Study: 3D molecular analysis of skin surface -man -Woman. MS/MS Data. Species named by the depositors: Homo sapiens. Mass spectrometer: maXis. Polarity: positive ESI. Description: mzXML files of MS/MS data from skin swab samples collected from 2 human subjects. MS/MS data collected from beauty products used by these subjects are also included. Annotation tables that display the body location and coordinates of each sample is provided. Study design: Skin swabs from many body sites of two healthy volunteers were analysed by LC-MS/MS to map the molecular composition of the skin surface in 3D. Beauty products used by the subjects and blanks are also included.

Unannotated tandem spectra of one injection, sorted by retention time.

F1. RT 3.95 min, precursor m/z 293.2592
ProductMz             Relative intensity
100.0739              19
102.0845              16
112.0809              20
124.1085              22
140.1032              51
142.1203              20
157.0786              24
159.9974              17
160.1325              100
174.9707              17
186.8958              15
232.0650              14
242.2223              23
247.0555              25
252.9893              27
262.0253              22
262.0930              21
291.2227              14

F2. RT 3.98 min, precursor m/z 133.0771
ProductMz             Relative intensity
93.0532               13
98.0932               20
106.0631              16
113.9614              23
114.0869              17
114.1018              12
116.1064              15
118.0485              19
133.0744              100

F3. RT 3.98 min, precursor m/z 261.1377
ProductMz             Relative intensity
131.9612              20
163.1590              18
164.9789              20
168.9228              18
173.0493              19
190.0125              16
197.9100              8
201.0153              22
219.0224              19
232.0378              26
242.0644              16
243.1770              29
259.0756              18
259.1441              23
261.1347              100

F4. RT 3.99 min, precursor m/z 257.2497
ProductMz             Relative intensity
103.0740              73
110.9525              5
165.9259              43
168.1504              39
171.9100              39
199.1465              63
212.0264              62
215.9296              45
217.0245              49
223.8934              52
237.2130              63
240.1457              47
255.1549              42
255.2510              55
257.2506              100

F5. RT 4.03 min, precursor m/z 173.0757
ProductMz             Relative intensity
101.9800              16
112.0009              28
113.9340              15
116.9872              19
130.0078              25
131.9979              16
144.1057              12
146.0446              15
154.9759              14
157.9977              16
173.0775              100

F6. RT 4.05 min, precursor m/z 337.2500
ProductMz             Relative intensity
126.1520              10
189.1275              20
209.0813              19
212.2002              21
234.1784              39
235.1671              18
236.0284              11
238.0626              16
272.0133              19
279.2445              16
280.2429              22
293.2694              22
299.1175              15
337.2456              100

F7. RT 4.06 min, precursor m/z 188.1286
ProductMz             Relative intensity
98.9543               32
127.0924              19
131.0006              33
131.9601              33
141.1234              34
141.9543              22
145.1010              62
145.9267              26
149.9685              31
162.9659              27
163.1114              37
163.1310              26
163.9427              26
164.1160              100
165.9885              25
167.9904              22
170.1170              16

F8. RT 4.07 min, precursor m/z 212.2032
ProductMz             Relative intensity
128.9883              9
155.1481              6
210.1299              5
212.2009              100

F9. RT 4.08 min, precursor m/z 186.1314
ProductMz             Relative intensity
127.0919              29
137.0472              44
139.1165              50
141.9567              41
143.0160              15
145.1022              100
145.1705              7
146.1094              32
146.9959              34
163.1122              64
169.0934              32
181.1223              18
186.1334              33

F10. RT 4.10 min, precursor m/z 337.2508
ProductMz             Relative intensity
96.9358               27
119.9151              25
126.0495              35
127.0543              26
129.0651              21
185.1696              16
196.8700              22
200.8996              27
212.2002              29
231.1414              29
234.1823              100
235.1928              26
239.2645              17
277.0907              25
279.2396              69
280.2429              29
332.2174              16
332.3480              19

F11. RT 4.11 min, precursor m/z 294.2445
ProductMz             Relative intensity
119.0863              34
124.1109              21
142.1179              33
151.0964              56
153.0940              15
160.1321              100
161.1395              45
209.1043              17
212.9806              43
242.7334              20
250.9646              19
262.9343              11
263.0150              9
263.1053              12
275.3247              19
277.2231              39
294.2451              33

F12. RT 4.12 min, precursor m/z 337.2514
ProductMz             Relative intensity
126.0604              51
156.9763              18
190.9984              60
199.0032              28
212.2060              36
226.8267              6
234.1783              100
244.9956              64
273.0908              61
279.2452              47
280.2529              35
287.1165              55
294.2576              45
315.0124              39
330.2222              67

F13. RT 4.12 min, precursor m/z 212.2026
ProductMz             Relative intensity
76.8868               3
99.0216               27
136.9844              29
150.9840              30
168.9357              22
171.1229              28
174.9865              21
180.1275              19
188.9825              26
193.9938              29
195.1206              20
212.2007              100

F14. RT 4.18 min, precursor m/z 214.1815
ProductMz             Relative intensity
100.9677              25
125.9867              59
156.1050              34
157.0786              100
158.0227              91
169.1323              77
170.9668              20
171.0059              71
176.9874              77
180.1275              95
186.9311              100
190.9902              59
195.1318              86
197.1159              61
197.1550              88
199.1465              25
212.1307              71
212.2090              80

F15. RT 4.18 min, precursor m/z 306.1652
ProductMz             Relative intensity
144.1343              9
218.9930              83
228.2855              17
245.0891              68
263.0022              72
286.9143              100

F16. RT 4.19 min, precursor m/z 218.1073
ProductMz             Relative intensity
101.9518              100
152.8799              62
155.9882              96
163.0114              85
174.0087              79
194.9511              81
198.1312              83
216.1489              66
218.1075              77

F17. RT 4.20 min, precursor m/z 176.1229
ProductMz             Relative intensity
129.1149              62
130.1230              38
130.9665              38
137.0146              20
147.1166              45
156.1000              46
158.0013              100
158.1167              47
159.0223              53
159.1352              36
159.9722              54
174.0743              34
174.1053              58

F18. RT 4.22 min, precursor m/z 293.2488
ProductMz             Relative intensity
114.0871              29
118.9712              30
135.0419              26
160.1315              100
161.1269              25
186.9908              25
205.9768              16
207.0978              19
217.0977              10
220.1781              32
230.0535              32
235.8388              14
255.1491              22
265.0616              11
268.1676              17
273.2222              15
289.9656              18
293.2449              31

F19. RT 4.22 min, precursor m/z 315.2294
ProductMz             Relative intensity
97.9887               16
115.0303              26
133.0813              38
151.0464              41
188.1354              5
200.8939              28
212.2001              65
230.9870              30
235.2036              26
253.0145              29
270.0510              34
309.2890              17
313.2101              100
315.2278              66

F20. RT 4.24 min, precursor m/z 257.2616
ProductMz             Relative intensity
115.0730              25
133.0836              25
142.9422              14
149.0050              14
153.1087              19
171.0890              8
181.1570              14
191.1385              20
195.0649              9
196.9621              14
212.2004              100
212.2581              17
213.1992              14
217.0888              17
219.2137              23
219.2350              8
219.9951              4
239.1444              18

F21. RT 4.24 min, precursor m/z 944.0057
ProductMz             Relative intensity
286.0182              56
429.8848              63
431.7599              76
536.0128              49
542.8061              51
549.7214              36
584.9309              42
607.3164              32
667.4716              42
732.9268              32
737.0266              59
739.4161              64
786.9813              58
824.8364              54
843.8141              100
864.8265              56
872.8853              68
876.2217              32

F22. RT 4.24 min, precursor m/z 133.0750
ProductMz             Relative intensity
113.9618              16
131.0552              14
133.0740              100

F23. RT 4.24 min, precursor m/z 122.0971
ProductMz             Relative intensity
91.0163               19
102.0301              13
103.9506              6
106.0610              16
107.0716              14
112.0450              5
113.9657              14
120.0109              27
122.0943              100

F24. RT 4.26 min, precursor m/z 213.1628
ProductMz             Relative intensity
111.0363              100
123.0226              82
165.0862              69
179.9566              77
190.0947              71
192.1303              18
193.9910              71
198.1284              59
213.1609              59

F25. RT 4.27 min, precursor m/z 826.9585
ProductMz             Relative intensity
391.1919              40
419.0911              46
541.1666              37
546.9541              39
549.3486              40
570.8827              56
693.9418              100
698.4097              44
701.1099              52
704.5281              48
712.0796              38
732.7764              51
762.9644              39
771.9328              81
782.8732              42
787.0544              46
790.1611              54
826.9511              70

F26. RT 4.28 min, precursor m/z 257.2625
ProductMz             Relative intensity
125.0904              1
126.0581              2
135.1137              2
145.0387              1
155.1418              2
157.1259              2
158.9746              2
166.9732              1
173.1555              2
180.9162              2
212.2014              32
213.2033              8
214.2072              2
215.8974              1
222.9594              2
223.1645              2
235.9673              2
257.2588              100

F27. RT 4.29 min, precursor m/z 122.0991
ProductMz             Relative intensity
103.9526              72
105.9609              76
107.0696              100
107.0902              58
120.0088              42
120.0437              54
120.0785              52

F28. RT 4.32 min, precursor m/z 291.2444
ProductMz             Relative intensity
99.1028               51
116.0999              45
158.1151              40
159.1201              48
160.1358              100
173.0780              53
224.8410              54
247.9506              37
249.1458              48
264.0162              39
271.0132              19
273.2219              87
274.2164              37
275.0408              9
289.1282              42
289.1530              37
289.2138              80

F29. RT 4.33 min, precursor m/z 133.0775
ProductMz             Relative intensity
98.0951               11
103.9546              9
113.9607              24
115.0495              11
117.0430              11
118.0527              10
121.0924              10
122.0599              13
133.0743              100

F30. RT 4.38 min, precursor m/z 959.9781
ProductMz             Relative intensity
134.9980              44
187.0370              50
198.9610              40
234.9534              42
593.3198              56
711.9676              43
715.9285              51
776.7772              50
814.9852              38
832.3452              40
836.9210              54
845.3174              42
847.5289              50
929.4932              54
938.5175              53
953.8065              38
957.9733              86
959.9722              100

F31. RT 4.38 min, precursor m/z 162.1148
ProductMz             Relative intensity
103.0355              78
114.0868              80
119.9673              63
122.0907              75
139.9839              100
146.0853              78
147.1044              68
160.0778              100

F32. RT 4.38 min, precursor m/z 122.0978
ProductMz             Relative intensity
101.9497              21
102.0080              13
107.0733              18
108.0726              24
120.0109              18
122.0952              100

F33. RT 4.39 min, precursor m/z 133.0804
ProductMz             Relative intensity
105.0612              78
113.9636              85
113.9806              66
114.0889              71
118.0505              100

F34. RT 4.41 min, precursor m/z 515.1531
ProductMz             Relative intensity
282.8502              32
285.1102              35
295.8398              41
311.1288              100
314.9203              29
370.9255              40
418.9237              34
425.7937              56
429.0064              47
454.2180              32
455.3212              38
459.3168              29
471.2139              36
476.9283              39
477.1499              37
494.9685              40
507.8313              44
512.9514              29

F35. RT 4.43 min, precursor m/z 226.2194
ProductMz             Relative intensity
99.8968               11
115.0069              100
157.9876              54
171.9646              50
182.9640              96
184.9909              75
185.9882              84
192.9834              98
199.1435              66
209.1532              88
210.1846              63
217.1211              88

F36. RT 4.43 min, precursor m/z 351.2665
ProductMz             Relative intensity
143.9981              21
196.0639              55
199.9390              61
202.8758              65
216.9827              23
222.0125              96
226.2173              44
276.8687              37
293.2582              41
303.7257              37
308.9601              47
311.1315              61
312.1335              53
314.3839              15
314.8568              15
331.2026              59
349.1831              100
351.2627              73

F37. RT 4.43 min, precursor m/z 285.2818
ProductMz             Relative intensity
103.0740              74
125.0703              47
134.9448              48
164.9200              45
171.1359              55
173.0702              24
194.0020              56
201.0152              61
227.0304              65
229.0797              21
245.0017              45
247.2368              61
252.1606              100
265.2624              73
268.2556              50
270.2538              85
283.2743              47

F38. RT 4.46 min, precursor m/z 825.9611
ProductMz             Relative intensity
200.1388              42
247.8818              35
264.8802              35
270.9379              48
279.0915              35
317.8971              37
337.8955              53
358.8846              36
392.0226              38
448.9075              37
565.9678              37
581.9368              44
694.3295              35
695.9401              35
738.3779              40
761.9477              38
789.0985              50
825.9704              100

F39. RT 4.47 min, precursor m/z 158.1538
ProductMz             Relative intensity
97.9689               34
106.9902              20
113.9826              13
116.9784              17
117.9316              11
119.1318              20
125.0068              23
128.0857              13
128.9474              11
130.1228              19
139.1070              16
140.0709              19
141.9578              35
142.9683              12
156.0352              16
158.1517              100

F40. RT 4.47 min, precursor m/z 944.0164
ProductMz             Relative intensity
256.9829              77
266.1704              58
290.8878              44
311.1357              75
343.1533              56
353.0205              66
382.0171              78
612.8845              56
686.8307              61
689.0645              73
727.2060              75
748.0981              58
764.0466              75
781.7648              100
784.8946              56
806.3735              75
855.5937              55
941.2194              55

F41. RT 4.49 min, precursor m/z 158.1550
ProductMz             Relative intensity
97.9689               18
100.9276              15
100.9595              9
102.0883              14
111.0761              16
113.0117              5
115.0815              18
115.1391              5
122.1192              5
124.9501              15
124.9968              16
130.0888              27
130.1251              21
136.0728              10
142.9611              14
146.0804              23
156.1247              17
158.1529              100

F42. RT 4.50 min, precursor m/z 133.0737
ProductMz             Relative intensity
76.0453               11
112.1271              2
113.9626              18
115.0943              8
116.1170              23
117.0667              7
120.0021              20
131.0597              15
133.0752              100

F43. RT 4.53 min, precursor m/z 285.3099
ProductMz             Relative intensity
107.9692              78
132.9665              60
139.0414              73
149.1313              93
157.0460              15
168.9821              100
200.8515              78
230.2014              40
242.9845              67
244.8926              63
247.0584              52
253.1284              95
267.0348              60
283.1147              17
283.2118              40
283.2855              53

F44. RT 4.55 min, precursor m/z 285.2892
ProductMz             Relative intensity
107.9650              80
140.9791              92
142.0443              78
185.1559              100
197.9910              49
200.9446              41
241.9589              39
242.0610              59
244.2236              55
244.9269              24
255.0155              94
255.9410              27
257.9856              78
267.1128              80
267.2364              67
283.1750              61
283.2654              86

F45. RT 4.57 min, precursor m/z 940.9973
ProductMz             Relative intensity
280.9859              71
401.0324              69
551.9488              55
669.1997              94
711.6489              57
729.1874              71
745.8196              55
757.6800              100
781.1030              54
800.4291              80
811.6539              60
818.7383              69
829.0817              55
864.8671              55
874.0139              55
875.7914              72
876.9341              55
897.1243              57

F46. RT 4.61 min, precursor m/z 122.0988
ProductMz             Relative intensity
100.0121              45
102.0079              14
103.9525              13
104.0053              100
105.9503              20
106.0609              66
107.0695              48
108.0746              38
120.0631              37

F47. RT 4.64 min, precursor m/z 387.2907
ProductMz             Relative intensity
154.0951              17
164.9224              23
165.1269              14
209.0754              7
240.2307              100
240.2780              23
241.2366              20
248.9542              21
253.9965              18
284.2541              21
289.0920              28
291.9341              15
294.0150              15
311.1217              19
323.1943              18
332.3514              12
337.9576              11
364.1584              17

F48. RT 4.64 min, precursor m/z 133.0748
ProductMz             Relative intensity
90.0374               11
114.1038              16
117.0473              15
118.0483              10
121.9676              13
130.9641              8
131.0552              8
133.0739              100

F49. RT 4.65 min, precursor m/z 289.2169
ProductMz             Relative intensity
86.0974               56
140.1026              39
142.1226              56
174.9916              34
180.0098              20
213.1605              41
247.1272              46
269.0969              42
269.9757              33
271.1376              27
272.0098              35
273.2198              100
287.0555              35
287.0826              49

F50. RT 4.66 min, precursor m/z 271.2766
ProductMz             Relative intensity
107.0490              24
107.9650              22
133.0996              24
135.1113              25
140.1172              26
145.1129              24
151.9586              25
158.9595              26
176.9740              28
225.9613              30
226.2180              95
227.2208              23
229.2122              24
231.0899              28
234.9718              24
243.1738              24
249.0014              22
271.2761              100

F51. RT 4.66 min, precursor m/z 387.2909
ProductMz             Relative intensity
195.1066              12
237.8507              12
239.1290              17
240.2297              100
240.2781              14
241.2352              12
283.3157              16
305.1013              18
317.8970              15
323.1257              18
329.2320              12
341.2432              12
344.1384              14
356.1306              16
371.9841              12
376.2369              14
380.2033              19
387.2857              14

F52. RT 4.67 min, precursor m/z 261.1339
ProductMz             Relative intensity
149.0148              33
171.1020              28
188.9523              26
217.1006              34
221.0145              36
237.1485              32
240.0653              29
243.0714              24
259.0798              26
259.1273              29
261.1342              100

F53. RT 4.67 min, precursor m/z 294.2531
ProductMz             Relative intensity
137.9572              36
159.1276              50
160.1305              100
161.1354              49
172.9524              38
181.2026              55
193.9937              33
212.0929              53
215.0561              41
236.9984              45
259.2079              50
263.7285              45
276.7230              32
277.2238              63
285.7350              89
286.7321              50
291.2614              53
292.2300              73

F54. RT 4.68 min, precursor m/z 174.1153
ProductMz             Relative intensity
111.1034              64
133.9251              50
146.1176              76
158.0001              100
172.1030              74

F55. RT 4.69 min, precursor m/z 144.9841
ProductMz             Relative intensity
104.0115              39
105.9532              54
120.1111              45
121.8556              36
121.9642              82
123.9660              79
123.9845              12
124.9636              40
129.1127              45
130.0038              53
131.9627              83
133.0744              33
143.0279              36
144.9804              100

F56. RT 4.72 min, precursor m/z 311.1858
ProductMz             Relative intensity
80.0711               2
174.1346              13
234.8711              12
278.9951              17
298.7596              16
298.8765              5
309.1316              12
311.1835              100

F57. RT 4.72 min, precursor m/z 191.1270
ProductMz             Relative intensity
97.1004               17
114.0847              7
128.1092              25
139.9816              20
140.0993              14
147.1165              23
154.1223              23
166.9757              20
168.9782              15
172.1487              100
174.9917              33

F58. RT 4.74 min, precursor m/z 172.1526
ProductMz             Relative intensity
99.0829               8
112.0703              10
114.0898              14
115.0474              4
128.1044              27
129.0944              11
130.0072              9
140.1039              7
142.1216              29
154.1275              13
156.1430              11
157.1433              8
162.8108              5
168.1321              13
169.9535              3
172.1502              100

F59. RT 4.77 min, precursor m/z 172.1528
ProductMz             Relative intensity
112.0766              8
114.0838              7
122.0863              8
126.0893              7
128.1076              16
129.0922              6
129.1080              7
130.0040              8
132.0020              7
136.1030              9
140.1016              7
142.1224              23
143.1208              6
151.1159              10
156.1396              9
166.1564              7
168.1410              10
172.1511              100

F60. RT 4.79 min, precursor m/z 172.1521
ProductMz             Relative intensity
101.9376              5
114.0932              2
116.0527              5
122.0872              8
128.1046              6
131.9474              8
131.9999              4
137.9594              9
142.1178              8
148.9807              10
161.1217              5
168.1398              6
170.1546              8
172.1508              100

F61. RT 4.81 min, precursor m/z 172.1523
ProductMz             Relative intensity
88.9775               10
98.9542               11
110.9712              14
115.0964              14
125.1326              12
126.1385              16
128.1023              13
128.1330              11
130.0036              10
140.9507              10
142.1296              17
146.1189              12
148.0248              15
148.9709              14
154.9633              9
155.1032              12
156.0973              9
172.1501              100

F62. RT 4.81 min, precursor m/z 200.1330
ProductMz             Relative intensity
96.9376               36
111.0069              36
139.0765              32
140.9578              33
155.9880              49
158.0102              43
158.9594              31
159.9658              78
160.9828              32
171.0889              33
183.1738              36
184.9664              33
198.0890              39
200.1316              100

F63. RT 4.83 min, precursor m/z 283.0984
ProductMz             Relative intensity
121.1186              36
123.0953              43
142.9357              65
152.1057              10
163.1461              29
173.1539              34
214.9422              30
221.1830              25
229.9599              30
243.1395              41
281.1427              40
283.0963              100

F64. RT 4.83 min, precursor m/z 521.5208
ProductMz             Relative intensity
195.9858              22
240.2287              17
255.0250              22
283.0931              100
284.1334              23
299.0725              19
301.1131              24
355.8939              19
365.2755              18
366.2764              19
375.8856              19
406.0970              18
413.2576              20
440.1769              17
480.0011              22
483.0663              19
501.0029              18
503.9868              18

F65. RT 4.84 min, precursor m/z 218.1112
ProductMz             Relative intensity
115.0794              100
146.9451              74
176.9290              18
208.1212              73
216.1194              71
218.1073              61

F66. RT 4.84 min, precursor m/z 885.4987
ProductMz             Relative intensity
142.9374              46
256.8713              33
263.2278              46
310.9498              39
316.7697              32
365.2690              100
365.2921              62
366.2816              38
385.2207              35
391.8530              42
525.4330              33
585.6672              33
640.0607              35
797.2991              47
816.6218              48
873.4730              46
881.2173              34
883.4869              32

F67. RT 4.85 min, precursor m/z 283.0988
ProductMz             Relative intensity
95.0872               40
111.1180              40
133.0835              35
135.1181              23
142.9377              100
144.9331              39
145.9650              12
153.1233              26
160.9500              26
178.0502              33
196.1780              24
213.9223              30
247.2428              9
249.1582              39
265.1520              28
281.0392              14

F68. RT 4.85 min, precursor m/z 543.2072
ProductMz             Relative intensity
142.9349              21
217.1121              37
283.0946              100
284.0873              53
285.1067              34
286.0348              19
309.1662              14
329.9722              29
374.2438              31
460.0717              25
480.9037              32
480.9712              30
489.4810              25
489.6967              15
498.4875              32
507.4052              23
510.0126              37
523.0591              27

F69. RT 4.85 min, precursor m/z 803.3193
ProductMz             Relative intensity
126.0490              44
135.0025              56
142.9404              57
144.9331              43
183.0580              57
279.9495              42
283.0911              100
307.2729              46
309.1138              46
365.2830              43
366.2724              41
481.0215              42
534.7969              42
543.2078              67
657.9487              56
712.2592              57
741.4135              56
744.1683              50

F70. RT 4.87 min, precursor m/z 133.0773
ProductMz             Relative intensity
92.0462               100
113.9614              87
114.9620              90

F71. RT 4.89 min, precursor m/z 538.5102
ProductMz             Relative intensity
215.0413              25
283.0978              29
298.9176              26
299.9058              29
327.1483              24
349.8722              31
359.0804              29
368.0798              27
479.0990              35
480.4807              27
493.2081              29
501.0117              27
507.9971              29
510.0022              100
510.5121              33
516.0430              30
516.5041              24
519.5021              29

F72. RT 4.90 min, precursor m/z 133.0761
ProductMz             Relative intensity
91.0391               21
104.0439              15
113.9586              56
114.0996              18
133.0760              100

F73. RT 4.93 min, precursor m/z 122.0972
ProductMz             Relative intensity
106.0630              24
107.0448              11
107.0707              11
120.0087              5
122.0949              100

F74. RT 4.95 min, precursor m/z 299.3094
ProductMz             Relative intensity
123.1152              3
134.9979              4
135.1158              5
221.1475              7
225.8415              2
235.0723              2
240.0035              4
240.2326              100
241.2361              16
242.2359              4
244.0743              2
256.2689              4
257.2462              4
258.2476              4
259.9483              4
272.1476              5
275.9257              5
